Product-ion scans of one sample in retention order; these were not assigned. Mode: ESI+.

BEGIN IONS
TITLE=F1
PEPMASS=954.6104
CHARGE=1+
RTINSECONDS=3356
112.1092 3
184.0725 24
194.1174 7
200.0907 3
216.0328 3
252.2681 13
264.2677 100
282.2780 8
327.9016 3
452.0789 4
480.1771 4
614.6151 6
867.1604 3
950.5636 3
END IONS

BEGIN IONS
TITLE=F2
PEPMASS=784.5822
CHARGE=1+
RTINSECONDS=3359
184.0167 100
600.6089 8
601.5571 4
723.6733 6
724.5802 61
725.5573 27
END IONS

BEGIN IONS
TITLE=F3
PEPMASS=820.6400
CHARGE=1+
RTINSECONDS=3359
98.0910 6
146.9814 52
184.0724 100
201.1219 8
365.0783 6
555.4612 6
599.4985 6
615.5349 15
637.5145 41
717.9988 8
759.8997 9
760.5816 7
797.1110 6
801.6951 7
END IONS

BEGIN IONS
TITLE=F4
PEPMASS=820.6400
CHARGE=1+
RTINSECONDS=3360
184.1249 5
564.2897 3
609.6533 3
633.7415 7
635.7333 17
637.7173 21
721.7898 2
735.7277 6
760.6799 7
761.5637 100
762.6660 29
782.6635 5
802.8162 11
803.7059 5
END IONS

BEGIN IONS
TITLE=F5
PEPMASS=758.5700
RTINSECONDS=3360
184.0542 100
574.6796 2
575.5800 2
698.5454 17
699.5382 13
END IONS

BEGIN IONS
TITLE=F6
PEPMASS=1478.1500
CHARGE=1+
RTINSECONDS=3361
716.6631 7
717.6952 7
718.6450 100
719.6946 3
732.6384 12
734.6149 4
744.6687 8
760.6407 70
761.6500 10
762.6887 3
774.7219 14
901.7344 3
943.6504 9
1419.2960 5
END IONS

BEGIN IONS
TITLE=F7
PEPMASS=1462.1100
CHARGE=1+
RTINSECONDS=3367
308.0627 9
685.3779 2
715.7788 3
718.6986 17
720.7249 2
744.6642 7
758.8472 5
760.6974 15
761.6665 35
762.6931 24
884.7170 68
885.7084 100
896.7689 2
END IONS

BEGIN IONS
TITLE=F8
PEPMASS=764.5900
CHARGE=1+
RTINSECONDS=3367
124.9995 3
184.0730 100
185.0766 43
186.0773 42
187.0808 10
END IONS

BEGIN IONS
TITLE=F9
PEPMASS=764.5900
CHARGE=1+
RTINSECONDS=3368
184.0564 100
185.0347 54
186.0533 52
187.0251 11
188.0797 2
623.5837 9
705.6017 7
721.5842 10
END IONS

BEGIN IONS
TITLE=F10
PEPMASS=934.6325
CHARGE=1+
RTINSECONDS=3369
547.8725 25
572.4324 14
577.6975 21
620.5911 14
635.7816 22
761.7815 15
792.8409 16
814.6676 24
874.6290 100
875.9624 16
876.7333 26
898.9572 13
916.8507 66
917.7051 25
END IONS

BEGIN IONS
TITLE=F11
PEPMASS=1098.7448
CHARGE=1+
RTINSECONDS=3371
594.6665 16
612.6504 100
613.5058 2
774.6316 20
936.7174 36
1080.9496 6
END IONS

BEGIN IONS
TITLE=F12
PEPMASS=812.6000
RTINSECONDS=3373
184.0029 100
184.9803 26
185.9589 9
207.9540 9
605.6102 9
627.6896 8
714.6326 5
725.5546 11
END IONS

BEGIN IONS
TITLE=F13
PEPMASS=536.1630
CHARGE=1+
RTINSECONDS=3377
149.0446 50
167.0551 18
221.0840 11
223.0632 11
225.0426 3
239.0945 7
281.0506 58
299.0611 100
326.9645 3
341.0171 8
344.9759 22
359.0278 17
415.0358 47
503.1070 3
END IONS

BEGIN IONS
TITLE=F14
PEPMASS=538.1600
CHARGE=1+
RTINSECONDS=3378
149.0445 84
151.0412 23
167.0549 32
223.0642 13
281.0504 54
282.0506 24
283.0475 62
299.0608 89
300.0615 44
301.0579 100
346.9731 31
361.0248 26
416.0357 12
417.0335 83
END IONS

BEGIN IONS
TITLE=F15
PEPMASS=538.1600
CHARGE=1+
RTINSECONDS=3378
281.0544 10
282.0505 5
283.0584 13
504.1378 3
505.1662 40
520.2981 12
521.1445 100
521.7645 4
END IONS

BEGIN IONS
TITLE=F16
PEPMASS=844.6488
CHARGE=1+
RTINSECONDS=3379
184.1012 5
478.4830 3
504.4207 3
603.6788 3
657.7614 9
658.7275 13
659.6859 100
784.6034 7
785.6910 7
786.7322 30
826.8046 19
END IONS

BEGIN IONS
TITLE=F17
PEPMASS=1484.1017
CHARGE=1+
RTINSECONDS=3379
601.6458 2
724.7434 4
760.6758 100
762.8934 5
763.6978 2
782.9871 14
783.7615 20
784.7498 10
785.5348 3
809.7090 3
810.6899 4
932.7209 3
END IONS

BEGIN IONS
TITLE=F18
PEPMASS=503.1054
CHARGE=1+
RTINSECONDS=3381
149.0444 100
167.0549 33
221.0837 19
225.0418 3
239.0942 10
281.0502 53
299.0608 84
326.9639 7
341.0167 11
344.9754 47
359.0273 23
415.0353 44
END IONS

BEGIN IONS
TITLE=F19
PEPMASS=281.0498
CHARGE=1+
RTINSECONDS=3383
126.1435 23
141.1750 13
180.2211 60
182.1177 30
206.1079 52
207.1779 30
220.1879 11
221.2421 15
223.1814 14
224.2024 60
235.2410 18
263.2117 100
265.0994 13
266.2225 18
END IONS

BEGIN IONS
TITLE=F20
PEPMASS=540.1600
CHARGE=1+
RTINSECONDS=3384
149.0445 63
151.0412 45
167.0548 21
283.0475 57
284.0479 20
285.0455 20
299.0606 27
300.0614 26
301.0580 100
302.0587 29
303.0551 39
346.9724 23
348.9700 23
419.0311 42
END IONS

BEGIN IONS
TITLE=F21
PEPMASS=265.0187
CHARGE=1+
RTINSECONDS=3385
123.0631 9
132.0883 15
137.1100 8
151.1982 22
153.1695 21
193.2258 39
205.1431 27
206.1669 9
207.0466 11
209.1224 8
223.1497 9
229.2757 18
246.2632 8
247.2603 100
END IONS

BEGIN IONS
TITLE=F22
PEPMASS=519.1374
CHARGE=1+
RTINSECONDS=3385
132.0435 2
149.0444 57
167.0550 19
221.0839 13
223.0627 6
225.0437 4
239.0943 6
281.0501 64
299.0608 100
326.9632 4
341.0174 5
344.9754 32
359.0268 14
415.0354 19
END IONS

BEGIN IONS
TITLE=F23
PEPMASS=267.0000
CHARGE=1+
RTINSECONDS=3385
142.1345 51
210.1841 100
248.9806 85
258.9216 65
END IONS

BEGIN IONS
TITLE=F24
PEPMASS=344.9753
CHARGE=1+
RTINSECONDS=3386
169.1247 22
215.1169 11
227.2183 25
243.1337 18
284.1256 10
289.9193 5
299.2921 5
302.3509 26
309.3774 23
327.3748 100
END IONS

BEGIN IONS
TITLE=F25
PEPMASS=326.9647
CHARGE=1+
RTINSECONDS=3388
296.9153 1
311.9402 4
312.9435 1
326.9639 100
END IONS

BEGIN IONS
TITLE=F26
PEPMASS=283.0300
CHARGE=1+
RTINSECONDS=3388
96.9411 6
254.9644 8
263.0227 7
266.0195 100
267.0161 99
267.9985 25
268.9944 28
END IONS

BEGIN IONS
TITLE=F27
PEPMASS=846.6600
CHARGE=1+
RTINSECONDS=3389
184.0752 34
504.4052 13
562.2496 19
564.3707 21
590.5364 10
605.6594 14
661.8057 100
761.6808 100
786.9139 9
787.6826 36
788.7363 92
808.6760 27
809.7753 11
828.7838 51
END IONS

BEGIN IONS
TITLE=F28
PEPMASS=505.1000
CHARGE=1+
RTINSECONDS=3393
149.0444 100
151.0411 26
167.0548 36
281.0508 26
283.0473 32
299.0608 47
300.0618 19
301.0579 57
344.9734 20
345.9752 13
346.9733 39
361.0249 21
417.0338 49
445.2686 17
END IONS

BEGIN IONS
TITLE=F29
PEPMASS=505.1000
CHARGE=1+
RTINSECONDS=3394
221.1119 15
222.0612 4
223.1006 11
281.0654 65
282.0370 38
283.0367 100
341.1834 4
342.0998 4
343.1339 18
415.1044 7
416.0931 7
417.0543 50
445.2500 6
487.5474 5
END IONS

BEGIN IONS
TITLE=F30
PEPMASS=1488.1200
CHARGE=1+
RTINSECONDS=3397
308.1306 5
603.5629 9
627.7556 6
628.6908 11
700.6836 7
769.9481 6
786.6791 28
787.6823 100
788.6858 59
809.9736 8
861.7689 4
884.9192 8
910.8027 8
911.8425 7
END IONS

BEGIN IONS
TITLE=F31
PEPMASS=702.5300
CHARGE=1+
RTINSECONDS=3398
311.2519 5
312.2638 9
337.2913 14
338.2877 27
339.2798 19
364.2987 71
365.3086 100
366.2835 57
390.2986 31
391.3050 53
392.3263 35
561.5865 30
683.5596 9
684.6777 50
END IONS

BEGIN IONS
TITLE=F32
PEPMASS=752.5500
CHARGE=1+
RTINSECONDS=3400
361.3003 13
362.3219 22
363.3235 17
364.2975 21
365.3156 26
366.2924 12
388.3339 14
389.3417 15
390.3472 61
391.3302 100
392.3163 51
611.6739 10
628.6405 7
734.6797 51
END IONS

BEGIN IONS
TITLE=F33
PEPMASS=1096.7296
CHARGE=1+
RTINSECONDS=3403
574.6747 5
592.6371 26
610.6919 4
754.8055 2
916.7502 17
934.8502 4
1078.8073 100
1079.7917 3
END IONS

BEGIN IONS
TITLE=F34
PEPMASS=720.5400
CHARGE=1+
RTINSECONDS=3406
184.0729 100
185.0766 10
186.0771 5
577.5215 4
578.5190 3
579.5243 33
END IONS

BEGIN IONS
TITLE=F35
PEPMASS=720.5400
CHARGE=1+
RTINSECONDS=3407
184.0386 8
577.6254 10
578.6327 19
579.5968 100
580.5718 2
END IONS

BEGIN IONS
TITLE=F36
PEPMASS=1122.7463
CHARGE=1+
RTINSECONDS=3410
282.3060 99
345.3809 52
636.7297 64
724.8600 71
768.5999 70
958.8008 71
959.5502 79
960.5566 49
977.0059 93
1001.5007 62
1046.6019 66
1063.4918 64
1085.4884 52
1106.0862 100
END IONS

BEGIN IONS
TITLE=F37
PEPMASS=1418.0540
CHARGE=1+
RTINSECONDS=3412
337.3137 4
364.2600 9
390.3030 3
559.5710 3
577.5981 100
700.5912 42
718.5814 64
940.8433 12
966.9902 2
END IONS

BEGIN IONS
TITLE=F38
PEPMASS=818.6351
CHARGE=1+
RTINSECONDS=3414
183.9867 22
631.6938 10
632.6909 21
633.6489 100
634.3933 4
677.5862 12
758.7163 2
759.6403 5
760.6908 9
800.7479 28
END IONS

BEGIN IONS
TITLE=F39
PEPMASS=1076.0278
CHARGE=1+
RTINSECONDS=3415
498.2856 100
499.3684 98
570.9678 8
617.5118 13
754.7861 10
806.5870 40
807.2137 40
851.8143 8
903.1271 8
903.7817 11
1016.0236 10
1028.8121 8
1057.8433 18
1058.8024 22
END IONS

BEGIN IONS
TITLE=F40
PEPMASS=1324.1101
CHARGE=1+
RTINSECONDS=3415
538.5756 5
639.2819 9
786.7710 40
871.1077 8
958.8281 6
983.9235 7
1030.8942 13
1031.8612 54
1032.9077 100
1033.9979 19
1160.2217 7
1263.8293 5
1306.0896 9
1307.1709 12
END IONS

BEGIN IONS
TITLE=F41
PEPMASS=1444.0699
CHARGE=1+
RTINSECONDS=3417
337.2723 7
364.3735 2
390.3248 21
577.6184 100
578.5988 6
579.6292 2
585.7195 5
603.5902 7
718.5930 63
719.5754 4
724.5566 4
725.6700 7
726.6333 75
966.8650 19
END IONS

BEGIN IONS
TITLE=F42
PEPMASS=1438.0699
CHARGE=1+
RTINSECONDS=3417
577.6169 66
578.5994 100
579.5927 47
718.5746 39
719.6361 64
720.6183 32
END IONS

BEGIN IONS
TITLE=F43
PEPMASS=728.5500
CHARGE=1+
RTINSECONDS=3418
337.2772 16
338.2616 24
339.2638 12
388.3205 4
389.3338 5
390.3132 72
391.2829 100
392.2887 50
709.6311 16
710.6031 28
END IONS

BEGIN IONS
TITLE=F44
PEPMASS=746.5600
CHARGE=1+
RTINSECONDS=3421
184.0651 11
603.6361 9
604.6704 14
605.6074 100
606.2925 4
703.5599 4
END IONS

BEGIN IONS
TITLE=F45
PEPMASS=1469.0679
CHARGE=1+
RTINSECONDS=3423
337.3018 3
390.3047 16
577.6027 6
578.6277 7
585.6160 3
603.5923 100
718.6162 5
719.5636 4
726.5686 48
744.5687 58
750.6296 6
751.6383 10
752.6367 7
992.8937 15
END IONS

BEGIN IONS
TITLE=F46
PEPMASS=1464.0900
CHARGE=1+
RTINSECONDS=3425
577.6036 48
578.5922 68
579.5914 30
603.6221 64
604.6083 100
605.5999 53
606.6203 2
718.6082 29
719.6299 43
720.5919 22
744.6749 40
745.6760 67
746.6419 39
1323.2378 3
END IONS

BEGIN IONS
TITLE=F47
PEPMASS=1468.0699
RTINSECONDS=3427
361.2952 10
364.2462 6
390.2672 28
577.5669 76
603.6642 27
627.5762 35
700.6397 7
718.6724 37
724.5847 22
744.6215 15
750.5500 100
767.7931 6
768.6854 34
966.9387 16
END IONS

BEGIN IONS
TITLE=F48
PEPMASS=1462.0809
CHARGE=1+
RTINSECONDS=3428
577.5821 61
603.6115 100
718.5050 44
744.5618 68
END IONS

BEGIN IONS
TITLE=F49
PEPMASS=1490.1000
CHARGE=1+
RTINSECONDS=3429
95.0856 6
182.8924 4
184.0725 19
260.1978 5
265.2517 10
266.2559 8
297.9387 5
573.6585 6
603.5318 76
604.5345 100
605.5399 47
1052.7712 5
1233.5609 6
1472.1183 7
END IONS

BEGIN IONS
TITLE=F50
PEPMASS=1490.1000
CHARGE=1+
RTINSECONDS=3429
603.6692 69
604.6628 100
605.6504 52
744.6221 41
745.6754 71
746.6658 38
END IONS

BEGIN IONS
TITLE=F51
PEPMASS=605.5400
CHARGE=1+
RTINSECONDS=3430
135.1256 11
149.1366 7
165.1573 7
247.2672 22
248.2708 18
265.2816 100
266.2832 92
267.2768 23
321.3330 31
322.3459 36
323.3462 11
530.6122 25
531.6028 19
549.4736 10
END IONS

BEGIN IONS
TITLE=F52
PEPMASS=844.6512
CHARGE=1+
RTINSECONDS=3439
184.0768 13
281.3072 3
309.3045 5
657.6987 11
658.8039 15
659.7278 100
661.4948 3
703.7676 3
746.6925 3
784.7853 5
785.7334 7
786.6820 73
826.7251 52
827.8281 2
END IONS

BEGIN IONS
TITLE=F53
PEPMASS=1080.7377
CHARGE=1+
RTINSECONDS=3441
264.2695 3
576.6207 51
577.5251 2
594.0009 2
594.6781 11
738.7753 7
756.6971 2
900.7965 17
918.7324 25
1062.8640 100
1063.7014 3
END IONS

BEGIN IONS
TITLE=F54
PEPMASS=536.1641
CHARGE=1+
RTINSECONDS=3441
149.0445 64
167.0550 24
221.0839 12
223.0630 8
225.0424 9
239.0944 7
281.0505 58
299.0610 100
326.9649 5
341.0165 6
344.9757 36
359.0277 14
415.0355 13
479.2700 5
END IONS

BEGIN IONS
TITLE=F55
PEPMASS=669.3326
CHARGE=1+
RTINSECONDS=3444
277.3080 11
295.3153 100
340.1170 28
650.0915 2
650.7225 2
651.6199 19
652.3837 77
END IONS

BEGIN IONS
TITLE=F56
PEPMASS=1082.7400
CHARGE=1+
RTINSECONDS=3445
498.4984 5
576.7393 14
577.6194 21
578.7405 26
594.7449 4
595.6530 4
596.7646 4
739.7979 7
740.7588 3
757.5927 5
902.7003 9
920.8240 9
1064.7992 100
1065.7046 6
END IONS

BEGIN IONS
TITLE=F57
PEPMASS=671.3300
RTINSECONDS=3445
277.3003 6
295.2751 61
296.3088 24
297.3090 27
340.0435 10
341.0862 7
341.9984 16
652.7578 7
653.6807 22
654.3597 100
END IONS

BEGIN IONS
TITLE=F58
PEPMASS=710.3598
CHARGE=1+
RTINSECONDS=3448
184.1149 8
267.3050 24
293.3267 34
297.2682 9
386.3889 6
530.7303 29
569.6604 10
585.6995 7
650.6227 5
652.7863 7
667.5668 100
691.7471 12
692.6838 42
693.6479 17
END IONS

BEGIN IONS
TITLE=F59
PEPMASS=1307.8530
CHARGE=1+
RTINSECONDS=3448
812.8235 3
836.3755 2
935.7877 3
1014.9055 3
1015.8915 26
1016.9478 100
1085.5516 2
1103.9493 2
1104.8824 4
1195.9700 2
1291.4149 2
END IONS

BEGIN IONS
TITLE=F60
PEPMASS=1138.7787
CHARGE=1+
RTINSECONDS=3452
509.2711 19
562.2543 37
576.6508 34
577.8492 23
635.0377 20
652.7242 88
847.3666 20
883.3846 28
900.7534 43
967.1642 18
1062.7623 64
1079.1049 59
1121.0382 100
1133.2344 28
END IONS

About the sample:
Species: Homo sapiens
MS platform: LTQ Orbitrap Velos
Study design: Primary human airway epithelial cells were infected with icMERS-CoV or mock-infected and collected over a time course (0 to 48 h) for lipidomics. The design allows comparison of infected versus mock cells at matched time points.
Material: primary human airway epithelial cells
Extract: MPLEx chloroform/methanol, organic phase
Time: 36 h
Treatment: mock infection
Method: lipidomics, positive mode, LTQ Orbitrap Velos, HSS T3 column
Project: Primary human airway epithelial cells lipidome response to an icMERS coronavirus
